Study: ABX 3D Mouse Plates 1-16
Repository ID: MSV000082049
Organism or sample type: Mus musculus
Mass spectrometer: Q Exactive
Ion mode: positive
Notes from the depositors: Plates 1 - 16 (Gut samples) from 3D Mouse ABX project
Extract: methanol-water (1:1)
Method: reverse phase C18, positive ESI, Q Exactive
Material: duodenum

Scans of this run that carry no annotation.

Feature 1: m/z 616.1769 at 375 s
'70.0651': 1
'72.0804': 1
'84.0802': 1
'86.0957': 1
'497.1482': 1
'498.1507': 15
'499.1527': 2
'543.1481': 1
'556.1721': 1
'557.1644': 54
'558.1673': 9
'616.1782': 100

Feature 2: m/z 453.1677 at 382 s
'210.1855': 27
'226.1805': 6
'227.2125': 9
'444.3062': 2
'453.1682': 100

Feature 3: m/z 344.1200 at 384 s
'139.9231': 3
'163.0180': 5
'164.0197': 1
'178.0297': 1
'180.0445': 6
'205.0405': 5
'205.1701': 2
'221.0176': 1
'222.0007': 2
'240.2327': 4
'303.0948': 2
'319.0906': 15
'321.1061': 100
'322.1075': 7
'344.1231': 17

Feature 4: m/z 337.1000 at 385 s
'76.9671': 4
'95.0866': 4
'129.9295': 4
'142.9603': 3
'207.1480': 3
'209.1334': 51
'227.1435': 20
'262.1668': 4
'263.1828': 4
'319.2420': 22
'337.1049': 100

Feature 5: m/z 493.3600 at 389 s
'231.1749': 3
'249.1941': 10
'294.7441': 3
'300.0595': 2
'324.1291': 3
'405.6950': 2
'461.3358': 100
'462.3383': 13
'493.3638': 47

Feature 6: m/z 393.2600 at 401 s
'94.0530': 6
'126.0527': 10
'238.8830': 6
'302.2751': 6
'393.2611': 100

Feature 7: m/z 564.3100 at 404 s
'58.9993': 4
'86.0967': 46
'91.0547': 5
'104.1071': 5
'116.0098': 4
'146.9820': 100
'264.8002': 5
'381.2407': 24
'505.2344': 29

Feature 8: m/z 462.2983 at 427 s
'67.0547': 25
'69.0704': 8
'70.0655': 6
'74.8778': 5
'79.0547': 5
'81.0702': 26
'83.0857': 7
'84.0807': 7
'95.0857': 29
'96.0813': 5
'98.9843': 5
'107.0857': 9
'109.1014': 6
'119.0854': 6
'121.1013': 11
'126.0224': 12
'131.8449': 6
'135.1164': 6
'185.1336': 5
'209.1333': 9
'227.1439': 9
'290.2846': 89
'291.2874': 6
'308.2952': 100
'319.2422': 8
'337.2540': 21
'444.2893': 60
'462.3023': 57

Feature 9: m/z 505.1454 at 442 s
'86.0967': 3
'104.1071': 4
'121.0286': 100
'122.0322': 3
'123.0242': 28
'409.1076': 2
'411.1036': 31
'412.1063': 4
'445.2690': 3
'505.1456': 56

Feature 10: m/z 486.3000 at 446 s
'61.0618': 6
'105.0338': 8
'121.0284': 13
'176.9929': 37
'443.2538': 100

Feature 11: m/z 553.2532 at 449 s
'69.9619': 5
'90.1278': 5
'198.9749': 100
'272.3265': 5
'299.3256': 6
'318.2444': 6
'341.9319': 6
'418.6797': 7
'461.2056': 67
'553.2510': 21

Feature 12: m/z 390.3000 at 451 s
'54.3774': 2
'57.0704': 3
'87.2456': 2
'97.2986': 2
'99.2466': 2
'149.0236': 26
'149.2345': 2
'310.5836': 2
'390.2988': 100

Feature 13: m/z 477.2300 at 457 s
'74.0341': 2
'136.9311': 6
'154.9421': 32
'172.9526': 73
'190.9632': 27
'192.1805': 2
'192.9586': 3
'210.9688': 34
'228.9791': 47
'246.9897': 12
'341.2354': 6
'421.2045': 11
'459.2200': 13
'477.2296': 100

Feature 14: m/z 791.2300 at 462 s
'70.0655': 3
'72.0812': 4
'84.0811': 4
'86.0967': 13
'121.0286': 100
'409.1067': 15

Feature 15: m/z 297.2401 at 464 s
'57.0706': 5
'80.0744': 5
'107.8793': 5
'159.1516': 5
'225.1151': 25
'268.1402': 10
'277.2562': 6
'297.2405': 100

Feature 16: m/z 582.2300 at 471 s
'90.0573': 5
'142.0513': 5
'151.1476': 5
'155.0107': 10
'185.9463': 11
'203.9569': 7
'228.9422': 9
'229.9366': 28
'241.9725': 31
'283.9624': 9
'285.9624': 100
'339.2915': 8
'463.1009': 6
'552.2269': 7

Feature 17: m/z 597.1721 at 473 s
'123.0243': 26
'186.9129': 7
'194.0717': 7
'213.0554': 100
'355.1145': 8
'411.1026': 87
'463.8098': 8
'597.1715': 57

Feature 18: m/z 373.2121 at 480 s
'51.9112': 2
'81.0702': 3
'116.9035': 2
'257.1866': 2
'373.2126': 100

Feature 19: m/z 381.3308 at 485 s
'100.1122': 21
'120.9646': 6
'129.0479': 12
'145.0431': 18
'381.3305': 100

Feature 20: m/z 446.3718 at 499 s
'64.8904': 3
'79.9049': 3
'81.9641': 4
'83.9990': 3
'119.9671': 4
'197.9924': 4
'434.9653': 5
'446.3727': 100

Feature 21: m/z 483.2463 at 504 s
'62.0604': 6
'62.9823': 32
'77.8873': 4
'79.8734': 4
'124.9376': 32
'170.9796': 42
'341.3074': 10
'342.3108': 6
'419.1254': 5
'437.2036': 65
'483.2470': 100

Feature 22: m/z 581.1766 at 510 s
'81.0700': 3
'123.0239': 19
'141.0698': 4
'197.0599': 100
'198.0636': 10
'282.3297': 3
'384.4187': 3
'411.1034': 85
'412.1061': 6
'432.3547': 3
'581.1767': 69

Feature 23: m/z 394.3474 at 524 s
'122.9636': 4
'148.8191': 4
'185.8591': 5
'212.0351': 5
'269.9767': 5
'349.1904': 7
'394.3483': 100

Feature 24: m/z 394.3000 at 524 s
'55.9564': 19
'79.9199': 20
'86.0028': 20
'119.9354': 28
'134.0969': 38
'150.0275': 27
'391.3893': 24
'394.3026': 100

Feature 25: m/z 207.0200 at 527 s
'83.0602': 1
'107.0604': 1
'113.9640': 2
'115.9642': 100
'116.9721': 7
'124.0869': 2
'131.9746': 2
'133.9749': 43
'156.9899': 3
'165.1134': 5
'165.9913': 6
'166.0979': 2
'184.0021': 14

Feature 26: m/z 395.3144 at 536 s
'54.0726': 2
'84.9598': 3
'121.0287': 24
'134.0966': 5
'164.0186': 3
'302.0744': 5
'349.0980': 4
'395.3114': 100

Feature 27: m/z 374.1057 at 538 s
'56.0499': 2
'90.9771': 4
'93.8824': 3
'140.8593': 3
'188.9507': 3
'194.9746': 6
'196.9750': 55
'197.9784': 3
'198.9698': 16
'211.9881': 3
'214.9853': 43
'215.9879': 5
'217.9915': 5
'219.9909': 100
'220.9944': 17
'221.9874': 24
'238.0016': 41
'239.0059': 3
'239.9960': 6
'326.8956': 3
'332.1165': 7

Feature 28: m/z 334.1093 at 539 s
'58.9559': 2
'170.9754': 4
'188.9858': 4
'196.9748': 19
'197.9778': 12
'198.9700': 100
'199.9731': 4
'208.8531': 2
'214.9851': 11
'215.9885': 9
'216.9810': 72
'217.9833': 3
'219.9907': 11
'220.9945': 9
'221.9864': 91
'222.9891': 4
'238.0008': 3
'239.0052': 4
'239.9962': 34

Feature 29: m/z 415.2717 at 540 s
'171.0057': 14
'172.0091': 7
'189.0162': 16
'190.0196': 10
'191.0211': 2
'301.1411': 28
'302.1445': 61
'303.1470': 13
'415.2733': 100

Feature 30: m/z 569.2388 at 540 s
'54.9397': 3
'57.0704': 4
'71.0858': 5
'77.9758': 3
'105.0337': 100
'109.1196': 3
'125.1666': 3
'131.0002': 5
'143.0003': 5
'145.0159': 5
'159.0307': 4
'161.0117': 5
'181.0169': 3
'196.9744': 33
'208.8152': 3
'214.9856': 27
'235.0272': 16
'249.0427': 5
'253.0377': 4
'257.0100': 5
'263.0585': 19
'265.0371': 6
'267.0504': 5
'300.9980': 5
'319.0117': 30
'326.9801': 17
'344.9911': 28

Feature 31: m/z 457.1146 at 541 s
'54.9720': 2
'57.9860': 2
'60.0912': 2
'75.9468': 2
'90.0693': 2
'105.0337': 64
'169.9802': 2
'196.9745': 31
'214.9855': 23
'257.0112': 5
'263.0596': 4
'273.3083': 2
'300.9992': 3
'301.1432': 2
'302.1444': 3
'303.1479': 5
'319.0106': 7
'326.4025': 2
'326.9796': 4
'344.9907': 9
'414.2705': 17
'415.2736': 100
'416.2758': 16

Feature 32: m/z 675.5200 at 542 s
'59.0497': 5
'103.0919': 5
'184.1335': 6
'321.2397': 14
'415.0046': 7
'558.9526': 7
'675.5184': 100

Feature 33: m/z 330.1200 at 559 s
'72.9377': 25
'90.9479': 12
'115.9778': 7
'164.9638': 6
'166.9792': 59
'168.9584': 28
'182.9756': 8
'184.9886': 8
'194.9743': 100
'200.9857': 12
'212.9845': 55
'217.9901': 66
'223.0685': 7
'287.0737': 24
'307.0987': 9

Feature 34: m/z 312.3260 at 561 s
'57.0703': 2
'90.9768': 8
'164.9225': 3
'176.9236': 3
'179.8929': 2
'198.1407': 1
'214.0880': 1
'250.0401': 2
'271.2641': 4
'312.3264': 100

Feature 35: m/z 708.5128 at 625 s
'52.9379': 1
'57.0704': 10
'59.0497': 2
'164.9380': 2
'258.0019': 2
'307.1100': 3
'327.0778': 13
'383.1419': 33
'384.1472': 2
'439.2044': 57
'440.2066': 8
'495.2672': 100
'496.2684': 17
'524.9044': 2
'551.3300': 34
'552.3318': 4
'569.2194': 2
'607.3928': 23
'608.3957': 4
'663.4537': 17
'664.4597': 3

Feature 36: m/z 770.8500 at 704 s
'57.9676': 6
'90.9771': 59
'153.0913': 7
'158.9646': 71
'226.9523': 100
'294.9394': 7
'362.9286': 32
'409.6921': 7
'663.1061': 7

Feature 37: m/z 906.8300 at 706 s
'90.9769': 42
'158.9645': 49
'226.9522': 100
'294.9391': 4
'362.9273': 19
'430.9153': 13

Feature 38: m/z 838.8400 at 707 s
'90.9768': 37
'158.9645': 45
'226.9521': 100
'227.9552': 2
'294.9392': 4
'362.9273': 18
'430.9150': 13

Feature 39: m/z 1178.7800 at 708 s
'90.9769': 26
'158.9645': 34
'226.9521': 100
'227.9555': 1
'294.9403': 4
'362.9276': 18
'430.9149': 14
'498.9026': 3
'566.8885': 3

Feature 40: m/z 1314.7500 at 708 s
'50.8961': 1
'87.0016': 1
'90.9768': 27
'110.9364': 2
'158.9645': 32
'226.9521': 100
'227.9552': 2
'294.9394': 3
'307.1249': 2
'362.9275': 18
'410.8929': 2
'430.9143': 11
'498.9023': 3
'605.7044': 2
'770.4031': 2
'910.7612': 2

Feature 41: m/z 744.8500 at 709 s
'64.9779': 45
'77.9600': 2
'90.9768': 5
'124.0741': 2
'141.0735': 3
'158.9650': 3
'200.9527': 100
'211.0526': 2
'226.9519': 3
'275.7459': 2
'336.9281': 30
'403.1864': 3
'404.9164': 6
'514.8729': 3
'559.7715': 3

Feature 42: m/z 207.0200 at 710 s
'74.9376': 1
'102.9564': 2
'115.9643': 100
'116.9723': 6
'133.9749': 43
'134.9720': 1
'138.9803': 1
'142.9752': 2
'156.9910': 4
'165.1142': 1
'165.9913': 7
'184.0019': 13
